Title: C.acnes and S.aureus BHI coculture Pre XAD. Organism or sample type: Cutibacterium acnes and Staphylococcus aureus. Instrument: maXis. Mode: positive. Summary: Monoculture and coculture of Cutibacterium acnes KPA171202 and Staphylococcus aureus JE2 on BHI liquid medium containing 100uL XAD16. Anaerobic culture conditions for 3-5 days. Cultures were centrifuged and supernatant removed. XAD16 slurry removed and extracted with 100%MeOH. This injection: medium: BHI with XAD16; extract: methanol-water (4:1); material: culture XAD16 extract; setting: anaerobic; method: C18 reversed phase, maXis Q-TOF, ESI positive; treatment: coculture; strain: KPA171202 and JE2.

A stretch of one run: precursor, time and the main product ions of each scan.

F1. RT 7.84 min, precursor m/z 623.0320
strong (>30%): 540.0064 623.0323 477.9898 558.0166
medium (5-30%): 475.9947 393.9709 455.9876 415.9738 541.0082 413.9760 331.9552 289.9426 351.9604 457.9862

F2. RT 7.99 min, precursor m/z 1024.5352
strong (>30%): 539.2858 392.2169 583.3262 245.1138 295.1658 652.3763 511.2923 540.2913
medium (5-30%): 314.1861 296.1653 584.3283 355.1585 393.2229 512.2973

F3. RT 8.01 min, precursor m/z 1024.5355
strong (>30%): 539.2868 652.3721 295.1646 392.2194 245.1135 583.3240 653.3711 540.2881 373.1710
medium (5-30%): 511.2916 314.1874 355.1567 584.3147 342.1766

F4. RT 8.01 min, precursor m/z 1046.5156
strong (>30%): 1046.5199
medium (5-30%): 245.1159
weak (<5%): 229.1616 155.0794 615.0953 726.3684 917.4805 849.4046 128.0695 583.3354 409.2409 244.1356 397.0545 421.2829

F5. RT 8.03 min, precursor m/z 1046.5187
strong (>30%): 1046.5118
medium (5-30%): 245.1100 602.2711
weak (<5%): 342.1747 456.2617 246.1193 502.1633 583.3035 592.1599 249.0089 588.5593 1044.4385 295.1649 483.1982

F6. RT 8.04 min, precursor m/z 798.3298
strong (>30%): 798.3361
medium (5-30%): 459.1812 460.1880 574.2150 528.2048 556.2114 362.1281 184.0772 155.0823 389.1541 483.1864 363.1503 372.1547
weak (<5%): 558.1978

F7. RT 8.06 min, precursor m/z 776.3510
strong (>30%): 203.1018 411.1859 383.1893
medium (5-30%): 225.1238 159.0755 204.1088 340.1495 546.2545 412.1873 366.1666 229.1567 136.0734 365.1834 574.2486

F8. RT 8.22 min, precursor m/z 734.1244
strong (>30%): 344.1650 231.0788 316.1705 129.1013
medium (5-30%): 218.1489 345.1664 258.1451 443.2305 254.1495 478.3069 365.2179 272.1632 385.2404 185.1618

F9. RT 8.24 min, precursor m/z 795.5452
strong (>30%): 795.5455 459.1897
medium (5-30%): 574.2098 203.1037 411.1875 556.1929 340.1574 204.1059 232.0817 136.0779 460.1962 781.3120 568.2362 441.1657

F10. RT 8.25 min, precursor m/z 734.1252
strong (>30%): 344.1635 316.1688 231.0813
medium (5-30%): 218.1490 345.1645 129.1013 365.2190 443.2291 185.1660 254.1494 272.1606 593.3301 385.2385 478.2990

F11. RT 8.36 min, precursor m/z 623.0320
strong (>30%): 540.0058 623.0315 477.9901 558.0164
medium (5-30%): 393.9706 475.9938 413.9764 455.9870 415.9725 541.0082 331.9531 351.9593 289.9415 353.9573

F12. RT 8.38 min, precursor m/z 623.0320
strong (>30%): 540.0062 623.0336 477.9896 558.0175
medium (5-30%): 475.9936 393.9719 455.9886 415.9735 413.9779 351.9599 331.9538 541.0076 478.9898 353.9572

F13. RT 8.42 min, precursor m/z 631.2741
strong (>30%): 229.0972
medium (5-30%): 230.1019 258.1072 183.0928 328.1624 229.1520 241.0865 240.0903 293.1164 244.1245 174.9683 485.1975 159.0928 255.1460

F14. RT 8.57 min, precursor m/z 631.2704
strong (>30%): 229.0978
medium (5-30%): 365.1369 183.0910 258.1040 230.1036 241.0831 147.0726 184.0725 276.1201 259.1025 357.1497 255.1461 366.1405 188.0673

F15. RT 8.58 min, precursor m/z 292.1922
strong (>30%): 120.0808
medium (5-30%): 201.1009 166.0861 158.0606 221.1675 107.0501 247.1102 121.0845 145.0201 249.1551 130.0616 251.1275 160.0760
weak (<5%): 132.0442

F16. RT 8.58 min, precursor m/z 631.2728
strong (>30%): 229.0980
medium (5-30%): 365.1339 230.1009 258.1103 241.0773 366.1416 183.0886 184.0759 255.1459 631.2805 188.0683 173.1010 240.0920 159.0936

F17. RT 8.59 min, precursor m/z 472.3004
strong (>30%): 472.3026
medium (5-30%): 454.2940 105.0397 269.0906 189.1695 186.0602 120.0833 190.0959
weak (<5%): 209.1947 206.1122 290.0472 109.1040 173.0533

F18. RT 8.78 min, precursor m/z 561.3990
strong (>30%): 561.3951
medium (5-30%): 282.2813 310.3127
weak (<5%): 245.1116 229.1223 245.1458 243.0446 256.0938 309.3264 219.0379 138.0556 253.0961 360.2064 119.0892

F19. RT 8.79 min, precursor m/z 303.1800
strong (>30%): 171.0133
medium (5-30%): 155.0190 172.0143 237.0999 121.0129 173.0170 139.0257 153.0021 172.9934 194.0320 156.9987 95.0490 152.0861 261.1620

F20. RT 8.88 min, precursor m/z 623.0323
strong (>30%): 623.0318 540.0070 477.9898 558.0178
medium (5-30%): 393.9713 475.9948 455.9890 415.9708 413.9783 541.0103 331.9554 351.9603 457.9828 289.9448

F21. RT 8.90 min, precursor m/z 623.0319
strong (>30%): 540.0064 623.0329 477.9902 558.0176
medium (5-30%): 393.9703 455.9855 475.9929 413.9767 415.9728 331.9540 541.0093 351.9597 289.9408 457.9821

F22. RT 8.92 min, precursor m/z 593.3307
strong (>30%): 593.3271
medium (5-30%): 310.3139 368.3634 396.3773 591.3395 170.0516 267.1062 321.2540 174.1293 365.1880 282.1996 138.0916 124.0903 591.3852

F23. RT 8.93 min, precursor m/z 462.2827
strong (>30%): 462.2806 181.1248 208.1352 226.1450 402.2633 350.1570
medium (5-30%): 290.1378 193.0180 216.0959 213.0765 163.1127 459.3370 227.0283 182.0790

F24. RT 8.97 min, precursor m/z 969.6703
strong (>30%): 969.6661
medium (5-30%): 117.0927
weak (<5%): 541.3133 188.1510 564.2950 440.2477 360.2006 967.4677 375.2402 579.2266 195.1160 577.2188

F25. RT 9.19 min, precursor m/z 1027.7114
strong (>30%): 1027.7158
weak (<5%): 1025.6910 322.2254 344.1598 647.0758 419.1200 1024.5326 195.1179 521.7222 555.2653 472.2630 195.1474 169.1005 217.1251

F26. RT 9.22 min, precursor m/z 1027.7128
strong (>30%): 1027.7086
medium (5-30%): 583.3274 475.1611 325.0745 373.1754 548.1747
weak (<5%): 307.1415 118.0951 211.1521 522.3341 827.4292 411.3004 472.3089 279.0963

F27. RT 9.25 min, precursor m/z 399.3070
strong (>30%): 399.3074
medium (5-30%): 383.1407 397.2841 271.1077 336.2234 337.2373 291.1677 213.0502 170.1147 199.0869 113.0616 249.1624 311.2944 195.1106

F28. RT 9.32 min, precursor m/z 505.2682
strong (>30%): 136.0526
medium (5-30%): 138.0495 124.1117 137.0561 162.0730
weak (<5%): 461.2763 164.0643 218.1285 294.1661 125.1159 336.1763 503.3160

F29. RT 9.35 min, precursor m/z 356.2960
strong (>30%): 133.0710 119.0491 201.1631 97.0456 149.0604
medium (5-30%): 315.2707 117.0344 111.1209 129.0687 193.1359 157.0997 195.0513 217.1709

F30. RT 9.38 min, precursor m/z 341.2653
strong (>30%): 341.2661
medium (5-30%): 145.0666
weak (<5%): 178.0593 211.1683 294.1823 165.0937 249.1219 120.0843 339.1839 105.0350 143.1668 253.0712 224.1129 257.1066

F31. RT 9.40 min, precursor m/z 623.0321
strong (>30%): 540.0061 623.0319 477.9894 558.0164
medium (5-30%): 393.9703 475.9931 455.9863 413.9771 415.9733 541.0085 331.9533 351.9605 289.9431
weak (<5%): 457.9816

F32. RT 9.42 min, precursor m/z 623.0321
strong (>30%): 540.0063 623.0319 477.9901 558.0182
medium (5-30%): 475.9932 393.9718 455.9870 413.9764 415.9716 541.0089 331.9532 351.9608 457.9840 289.9446

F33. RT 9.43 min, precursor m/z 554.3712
strong (>30%): 554.3729 389.2507
medium (5-30%): 447.2961 313.1974 175.1317 505.3351 331.2098 390.2516 429.2748 117.0918 234.1743 149.1347 552.6445 245.1180

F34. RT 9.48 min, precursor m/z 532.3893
strong (>30%): 532.3926 119.0863
medium (5-30%): 489.2678 175.1346 173.1364 99.0831 421.1815 322.1701 226.0944 155.0772 157.0648 124.0828 161.0933 225.0486

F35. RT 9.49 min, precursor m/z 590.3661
strong (>30%): 590.3663 587.5497 588.5516 530.3400 280.1570
medium (5-30%): 234.1465 418.2217 531.3398 310.3115 216.1367 474.2864 262.1408 478.2462 470.3244

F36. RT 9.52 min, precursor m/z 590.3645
strong (>30%): 590.3698 587.5504 530.3479 418.2167 588.5493
medium (5-30%): 280.1521 531.3443 234.1479 216.1433 470.3217 262.1429 244.1354 358.2053 302.1391

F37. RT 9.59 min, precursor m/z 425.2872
strong (>30%): 425.2874
medium (5-30%): 324.3267
weak (<5%): 325.3352 423.2713 251.1039 153.0526 406.1689 422.3303 169.0312 247.0032 423.1989 190.1220 248.1062 133.0616

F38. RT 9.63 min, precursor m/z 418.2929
strong (>30%): 418.2893
medium (5-30%): 306.1692 336.2288 381.2853 291.1750 131.0538 256.9742 254.9648 183.1085 371.2493 120.0818 216.0577 178.1204 122.0970

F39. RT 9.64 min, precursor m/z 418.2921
strong (>30%): 418.2920 306.1682
medium (5-30%): 291.1715 381.2906 382.2870 336.2275 147.1156 161.1306 239.0452 285.1318 235.1696
weak (<5%): 234.0814 375.2962 139.1160

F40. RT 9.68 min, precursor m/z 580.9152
strong (>30%): 389.2485 447.2903 117.0894 233.1741 563.3782 175.1332 505.3319
medium (5-30%): 521.4048 429.2867 371.2426 577.4373 331.2127 299.0611 564.3792

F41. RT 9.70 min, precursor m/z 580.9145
strong (>30%): 447.2944 389.2515 505.3378 563.3823 313.1999
medium (5-30%): 233.1749 117.0889 255.1585 445.2928 487.3272 579.3317 331.2045 175.1390 325.2081

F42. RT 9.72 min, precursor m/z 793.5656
strong (>30%): 793.5637
medium (5-30%): 791.5502
weak (<5%): 309.1346 790.4704 166.0855 349.2674 123.1196 423.2085 791.4659 791.3050 244.1372 190.1113 212.1428 650.2095

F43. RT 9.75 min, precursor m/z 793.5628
strong (>30%): 793.5660
medium (5-30%): 791.5467
weak (<5%): 174.1551 291.1260 523.2084 151.1119 337.2016 226.1210 735.4588 324.1532 251.0857 193.0453 403.2408 458.2962

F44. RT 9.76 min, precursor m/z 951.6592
strong (>30%): 951.6573
weak (<5%): 365.2072 219.1030 949.6289 299.0631 381.2168 355.0761 157.1226 630.3110 517.3553

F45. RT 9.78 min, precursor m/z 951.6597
strong (>30%): 951.6555
weak (<5%): 251.1045 345.1692 157.1229 366.2027 196.0656 117.0881 683.2187 367.3300

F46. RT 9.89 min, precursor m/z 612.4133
strong (>30%): 612.4101
medium (5-30%): 117.0905 389.2528 447.2882 505.3339 233.1745 563.3826 609.3915 175.1340 506.3321 312.1430 255.2324 313.1902 291.2187

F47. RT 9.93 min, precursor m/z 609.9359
strong (>30%): 447.2941 389.2530 175.1336 233.1742 313.2002 505.3315 331.2086 117.0902 608.4116 607.3822 563.3808 291.2108 564.3880
medium (5-30%): 506.3485

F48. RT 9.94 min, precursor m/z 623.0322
strong (>30%): 540.0056 623.0321 477.9889 558.0164
medium (5-30%): 393.9702 475.9944 455.9870 413.9757 415.9718 331.9544 541.0084 351.9626 457.9848 289.9421

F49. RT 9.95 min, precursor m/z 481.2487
strong (>30%): 481.2478
medium (5-30%): 425.1862 275.0815
weak (<5%): 479.2602 193.0830 134.0535 267.0029 427.2116 434.1983 253.0660 220.1171 479.3316 212.0201 443.3860

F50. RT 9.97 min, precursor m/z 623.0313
strong (>30%): 623.0312 540.0067 477.9897 558.0168
medium (5-30%): 475.9949 393.9706 455.9875 415.9727 413.9768 541.0095 331.9535 351.9607 289.9432 457.9829

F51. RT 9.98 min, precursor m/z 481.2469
strong (>30%): 481.2479
medium (5-30%): 434.2025 479.2633 275.0787 183.0665 173.0826 479.3392 435.2000 367.2253 252.1263 325.2253
weak (<5%): 228.1524 294.1746 425.1809

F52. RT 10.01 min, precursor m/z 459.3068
strong (>30%): 459.3093
medium (5-30%): 457.3463 403.2017 347.1408
weak (<5%): 457.2284 254.9669 132.1033 457.2797 123.0899 180.1018 235.1143 237.0660 147.1144 238.1166

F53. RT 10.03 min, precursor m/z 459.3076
strong (>30%): 459.3086
medium (5-30%): 457.3539
weak (<5%): 256.2634 107.0875 347.1375 283.2750 319.0730 111.0429 312.1936 397.2719 147.1201

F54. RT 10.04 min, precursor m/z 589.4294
strong (>30%): 589.4293
medium (5-30%): 587.5499
weak (<5%): 249.1142 193.1245 419.2433 310.3163 221.1218 331.9547 143.0868 175.1115 204.1115 95.0872 587.3634 531.3694

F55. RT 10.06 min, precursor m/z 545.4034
strong (>30%): 545.4002
medium (5-30%): 185.0823
weak (<5%): 183.1494 377.1927 264.1250 434.2394 132.1010 494.0020 193.1169 297.2029 309.9269 188.1427 543.3900 153.1123

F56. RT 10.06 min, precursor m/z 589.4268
strong (>30%): 589.4321 587.5457
medium (5-30%): 531.3680 170.0879 267.1214 310.3119 419.2412 185.0797
weak (<5%): 559.0268 420.2449 95.0870 97.0686 571.4920 558.0048

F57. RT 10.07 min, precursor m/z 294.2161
strong (>30%): 249.1596 247.1455 125.0712 294.2169
medium (5-30%): 137.0704 221.1695 193.1351 250.1563 193.0986 195.0699 158.0599 237.1142 134.0955 222.1636

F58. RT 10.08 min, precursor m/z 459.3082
strong (>30%): 459.3074 457.3509
weak (<5%): 291.0799 139.0791

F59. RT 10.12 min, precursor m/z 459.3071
strong (>30%): 459.3063 457.3488
weak (<5%): 194.1149 345.1577 216.1239 132.1059 191.1306 401.2230 457.2367 101.0236 277.1753 311.1820

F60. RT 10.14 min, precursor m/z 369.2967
strong (>30%): 369.2966
weak (<5%): 282.2788 324.2250 108.0870 107.0870 121.0984 239.0151 197.1597 280.1684 367.1620 148.0763 154.0506 197.0741
